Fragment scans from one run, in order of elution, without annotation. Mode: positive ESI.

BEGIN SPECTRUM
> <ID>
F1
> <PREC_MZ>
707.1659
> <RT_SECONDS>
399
#m/z|RelativeIntensity
707.1686|1.000
687.4684|0.093
488.4237|0.116
432.9651|0.107
361.0269|0.098
355.0714|0.095
327.1285|0.093
310.8366|0.105
286.1573|0.150
204.0843|0.093
189.0259|0.102
188.1048|0.100
185.0757|0.118
184.0828|0.127
182.0910|0.150
139.0437|0.098
123.0808|0.093
101.0614|0.123
END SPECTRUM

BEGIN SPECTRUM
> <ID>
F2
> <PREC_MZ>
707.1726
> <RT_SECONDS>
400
#m/z|RelativeIntensity
707.1705|1.000
705.4924|0.070
692.2922|0.059
678.4704|0.055
676.9313|0.085
666.3077|0.060
394.8321|0.068
389.3109|0.068
367.2187|0.055
350.0452|0.056
335.2622|0.056
225.0639|0.090
184.8910|0.089
184.0745|0.154
175.0366|0.052
128.9579|0.061
84.0641|0.064
83.0582|0.059
END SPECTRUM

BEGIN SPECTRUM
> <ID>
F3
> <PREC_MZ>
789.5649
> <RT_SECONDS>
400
#m/z|RelativeIntensity
789.5703|0.309
787.6263|0.037
768.6134|0.041
727.4592|0.042
668.1740|0.035
590.1889|0.033
577.1645|0.039
502.4991|0.037
427.2108|0.036
424.3728|0.033
415.2817|0.086
407.0865|0.038
401.7970|0.049
238.1187|0.057
185.0773|0.118
184.0741|1.000
124.9988|0.044
123.0872|0.043
END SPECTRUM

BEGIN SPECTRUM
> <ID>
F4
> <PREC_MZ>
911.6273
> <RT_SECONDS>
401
#m/z|RelativeIntensity
911.6331|1.000
869.0196|0.137
840.9357|0.095
714.6585|0.079
663.2530|0.077
658.3673|0.077
544.7296|0.093
413.2601|0.081
343.2314|0.083
339.2148|0.075
294.9818|0.085
283.1339|0.075
281.0967|0.083
279.0893|0.081
248.9062|0.077
174.0525|0.081
158.9646|0.075
80.9483|0.091
END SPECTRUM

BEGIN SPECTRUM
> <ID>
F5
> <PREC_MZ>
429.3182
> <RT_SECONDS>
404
#m/z|RelativeIntensity
429.3175|1.000
427.2856|0.047
363.1996|0.072
348.3056|0.052
299.2339|0.053
286.8413|0.064
277.8089|0.049
267.0713|0.060
237.2211|0.047
232.9856|0.065
226.9472|0.061
184.8904|0.054
165.9928|0.070
158.9640|0.067
144.0963|0.065
117.9595|0.075
103.0110|0.082
90.9742|0.064
END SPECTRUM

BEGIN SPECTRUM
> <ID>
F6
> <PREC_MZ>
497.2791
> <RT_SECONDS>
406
#m/z|RelativeIntensity
497.2768|1.000
495.3373|0.103
442.2125|0.382
441.2188|0.286
437.1404|0.108
349.2338|0.105
349.1743|0.105
339.1630|0.119
322.1232|0.110
315.9863|0.105
228.9835|0.101
226.9505|0.114
216.9917|0.130
213.9912|0.103
184.0697|0.229
175.0379|0.105
137.0796|0.105
111.1207|0.103
END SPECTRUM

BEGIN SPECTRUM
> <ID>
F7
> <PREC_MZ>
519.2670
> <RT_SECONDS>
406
#m/z|RelativeIntensity
517.3742|0.512
517.3282|0.195
516.5125|0.149
421.2291|0.214
419.0188|0.156
363.1635|0.233
307.1170|0.336
279.1543|0.149
265.2718|0.229
264.2715|0.626
251.1407|0.160
251.0435|0.301
184.0738|1.000
123.0783|0.156
117.9585|0.156
115.9661|0.156
104.1023|0.153
86.0982|0.176
END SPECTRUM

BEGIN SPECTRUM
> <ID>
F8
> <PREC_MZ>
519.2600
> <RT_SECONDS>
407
#m/z|RelativeIntensity
519.2619|1.000
465.3458|0.050
459.2751|0.057
376.1095|0.043
363.1726|0.083
307.1106|0.049
265.2712|0.056
264.2782|0.167
253.2673|0.051
251.0489|0.046
188.9995|0.058
184.0735|0.264
162.9104|0.054
125.1055|0.040
124.9987|0.080
117.9594|0.047
104.1078|0.086
78.9824|0.046
END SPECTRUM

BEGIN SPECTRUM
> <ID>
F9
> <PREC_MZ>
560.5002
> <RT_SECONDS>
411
#m/z|RelativeIntensity
560.4946|1.000
547.4724|0.099
441.2220|0.094
436.2094|0.107
393.1696|0.101
376.0165|0.082
366.1389|0.082
351.3002|0.086
339.1823|0.082
317.0128|0.142
310.1643|0.092
222.1508|0.092
174.0668|0.086
165.0511|0.109
161.1344|0.082
148.0521|0.086
110.0719|0.107
82.9430|0.084
END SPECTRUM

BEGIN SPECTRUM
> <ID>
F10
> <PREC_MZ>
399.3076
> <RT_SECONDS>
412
#m/z|RelativeIntensity
399.3077|1.000
374.3449|0.072
344.1064|0.091
340.1243|0.068
330.1070|0.097
329.2096|0.083
319.0560|0.068
309.0757|0.080
287.0862|0.080
211.0979|0.080
184.0783|0.068
173.0928|0.085
159.9793|0.065
145.0152|0.068
141.0735|0.083
139.9619|0.078
128.9518|0.068
113.1376|0.114
END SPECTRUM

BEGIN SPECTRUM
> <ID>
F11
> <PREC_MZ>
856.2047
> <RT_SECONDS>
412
#m/z|RelativeIntensity
856.2125|1.000
853.6758|0.175
852.5336|0.262
814.9820|0.135
801.5070|0.119
796.5938|0.116
687.6029|0.124
677.9935|0.148
672.6211|0.116
671.6150|0.323
670.5957|0.262
609.2329|0.122
601.2882|0.122
355.2718|0.127
264.9265|0.169
208.8984|0.119
197.0148|0.119
184.8913|0.190
END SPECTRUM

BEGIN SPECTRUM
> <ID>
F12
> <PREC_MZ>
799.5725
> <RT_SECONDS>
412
#m/z|RelativeIntensity
746.5239|0.025
727.5354|0.085
560.5048|0.025
499.1521|0.024
374.2730|0.026
373.2712|0.069
356.2671|0.175
355.2642|1.000
354.2531|0.022
271.1690|0.023
259.1762|0.045
247.1666|0.022
245.1579|0.066
215.1474|0.025
184.0716|0.507
147.1188|0.027
109.0636|0.022
86.0962|0.036
END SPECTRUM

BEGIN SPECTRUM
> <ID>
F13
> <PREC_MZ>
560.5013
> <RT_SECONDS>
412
#m/z|RelativeIntensity
560.4998|1.000
558.3494|0.063
419.2652|0.082
382.8514|0.052
381.3337|0.052
333.2437|0.055
310.8352|0.052
287.1394|0.049
284.0951|0.076
259.0875|0.066
256.2372|0.054
226.9511|0.055
195.0357|0.052
187.0970|0.059
181.1987|0.078
140.9640|0.057
133.9741|0.052
127.0548|0.053
END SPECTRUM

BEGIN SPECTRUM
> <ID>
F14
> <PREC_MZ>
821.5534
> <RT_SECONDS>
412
#m/z|RelativeIntensity
821.5501|0.594
817.6677|0.033
751.4808|0.031
708.7297|0.033
703.3596|0.029
665.1207|0.040
561.4907|0.028
499.1538|0.044
484.3860|0.029
440.0381|0.037
331.2192|0.033
299.1975|0.028
236.9048|0.031
218.8654|0.033
185.0769|0.124
184.8740|0.035
184.0740|1.000
146.9848|0.031
END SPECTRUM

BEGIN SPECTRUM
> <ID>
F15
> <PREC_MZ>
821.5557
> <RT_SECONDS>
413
#m/z|RelativeIntensity
821.5500|0.127
766.5597|0.038
673.5172|0.035
560.5190|0.051
422.7832|0.054
415.2324|0.055
385.9073|0.050
350.2098|0.038
346.8685|0.044
324.0875|0.036
288.1135|0.064
287.9879|0.040
218.9247|0.050
185.0743|0.078
184.0743|1.000
174.0330|0.050
125.0035|0.058
105.1078|0.037
END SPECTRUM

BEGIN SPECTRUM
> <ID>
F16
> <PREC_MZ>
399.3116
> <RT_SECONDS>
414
#m/z|RelativeIntensity
399.3085|1.000
394.9643|0.120
352.9358|0.098
311.2222|0.101
298.2710|0.118
290.9308|0.094
260.9995|0.099
223.0351|0.122
221.1358|0.084
184.8859|0.077
182.9315|0.075
180.9744|0.111
149.0623|0.084
128.9480|0.099
121.1083|0.131
111.0836|0.079
90.9761|0.083
83.0850|0.101
END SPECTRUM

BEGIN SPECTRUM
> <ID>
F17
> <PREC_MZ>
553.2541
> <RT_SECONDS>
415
#m/z|RelativeIntensity
553.2536|1.000
551.6395|0.147
550.6240|0.231
498.3169|0.040
486.1595|0.054
458.3251|0.036
438.1893|0.032
420.1831|0.087
419.1879|0.136
367.0747|0.034
355.0556|0.050
263.1675|0.045
260.0775|0.033
216.1560|0.033
167.0351|0.035
158.9619|0.036
90.9772|0.040
83.0572|0.038
END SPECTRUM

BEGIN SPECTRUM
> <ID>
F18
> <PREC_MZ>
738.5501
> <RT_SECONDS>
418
#m/z|RelativeIntensity
738.5490|1.000
736.5186|0.065
735.5216|0.056
693.4373|0.024
682.4798|0.028
673.4899|0.026
534.2163|0.020
515.2720|0.028
478.3219|0.020
445.2967|0.029
440.2298|0.023
351.2930|0.030
289.1253|0.023
276.8619|0.020
184.0747|0.159
138.0572|0.021
126.0047|0.026
80.9486|0.040
END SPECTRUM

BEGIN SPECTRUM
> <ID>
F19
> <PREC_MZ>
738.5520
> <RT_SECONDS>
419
#m/z|RelativeIntensity
738.5496|1.000
736.5695|0.019
736.4924|0.019
736.4002|0.021
735.5100|0.096
691.5020|0.033
674.5075|0.019
673.5011|0.036
615.3510|0.019
577.5042|0.018
535.3260|0.017
489.1364|0.022
352.8251|0.021
275.9566|0.017
242.9697|0.017
185.0797|0.040
184.0737|0.107
128.9558|0.031
END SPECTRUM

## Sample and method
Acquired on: maXis
Time: 72 h anaerobic incubation
Extract: methanol
Method: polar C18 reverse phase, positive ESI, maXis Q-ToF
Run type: medium control
Dataset: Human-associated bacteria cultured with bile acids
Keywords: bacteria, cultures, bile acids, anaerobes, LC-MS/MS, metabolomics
